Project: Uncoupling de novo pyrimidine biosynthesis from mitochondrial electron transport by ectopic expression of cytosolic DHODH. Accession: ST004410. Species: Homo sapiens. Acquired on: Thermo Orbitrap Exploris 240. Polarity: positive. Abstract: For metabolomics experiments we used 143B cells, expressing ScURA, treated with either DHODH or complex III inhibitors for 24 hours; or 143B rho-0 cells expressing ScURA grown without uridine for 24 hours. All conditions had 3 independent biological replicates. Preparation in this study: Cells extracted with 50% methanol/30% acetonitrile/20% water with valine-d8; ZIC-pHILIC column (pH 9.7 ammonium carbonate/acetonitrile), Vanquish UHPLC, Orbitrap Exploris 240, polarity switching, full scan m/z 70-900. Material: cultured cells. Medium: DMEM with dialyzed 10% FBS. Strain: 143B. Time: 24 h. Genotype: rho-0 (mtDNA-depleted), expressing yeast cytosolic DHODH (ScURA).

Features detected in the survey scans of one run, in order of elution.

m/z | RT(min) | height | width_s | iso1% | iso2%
114.091 | 0.34 | 6.9e5 | 4 | - | -
116.071 | 0.34 | 3.1e5 | 4 | - | -
70.065 | 0.34 | 2.6e5 | 4 | - | -
72.081 | 0.36 | 3.3e5 | 10 | - | -
327.008 | 0.36 | 3.2e5 | 44 | - | -
247.227 | 0.36 | 1.3e5 | 44 | - | -
194.085 | 0.37 | 8.2e5 | 19 | - | -
111.092 | 0.44 | 1.3e5 | 4 | - | -
362.024 | 0.45 | 9.3e4 | 40 | - | -
85.076 | 0.47 | 4.3e5 | 4 | - | -
103.087 | 0.47 | 1.9e5 | 4 | - | -
190.107 | 0.58 | 6.3e5 | 4 | - | -
194.085 | 0.69 | 6.0e5 | 10 | - | -
85.076 | 0.72 | 7.0e5 | 4 | - | -
103.087 | 0.72 | 2.9e5 | 4 | - | -
98.071 | 0.72 | 1.5e5 | 4 | - | -
190.107 | 0.80 | 6.5e5 | 17 | - | -
85.076 | 0.88 | 8.8e5 | 4 | - | -
103.087 | 0.88 | 3.7e5 | 4 | - | -
98.071 | 0.88 | 3.3e5 | 4 | - | -
110.071 | 0.88 | 6.2e4 | 9 | - | -
445.165 | 0.94 | 6.9e4 | 29 | - | -
256.059 | 0.96 | 9.2e4 | 40 | - | -
354.036 | 0.99 | 7.0e4 | 39 | - | -
194.085 | 1.01 | 7.0e5 | 11 | - | -
216.067 | 1.02 | 1.2e5 | 41 | - | -
342.202 | 1.04 | 1.3e5 | 3 | - | -
766.559 | 1.05 | 1.0e6 | 4 | 47 | -
84.285 | 1.05 | 3.5e5 | 13 | - | -
84.620 | 1.05 | 3.2e5 | 17 | - | -
836.544 | 1.07 | 1.1e6 | 6 | 56 | -
788.544 | 1.07 | 8.0e5 | 9 | 52 | 96
762.529 | 1.07 | 7.7e5 | 6 | 34 | 87
577.519 | 1.07 | 5.7e5 | 5 | - | -
385.274 | 1.07 | 5.2e5 | 3 | - | -
790.559 | 1.07 | 5.2e5 | 4 | - | -
627.535 | 1.07 | 5.1e5 | 6 | 52 | -
812.544 | 1.07 | 4.7e5 | 5 | 67 | -
625.520 | 1.07 | 4.6e5 | 7 | 55 | -
884.544 | 1.07 | 4.3e5 | 5 | 80 | -
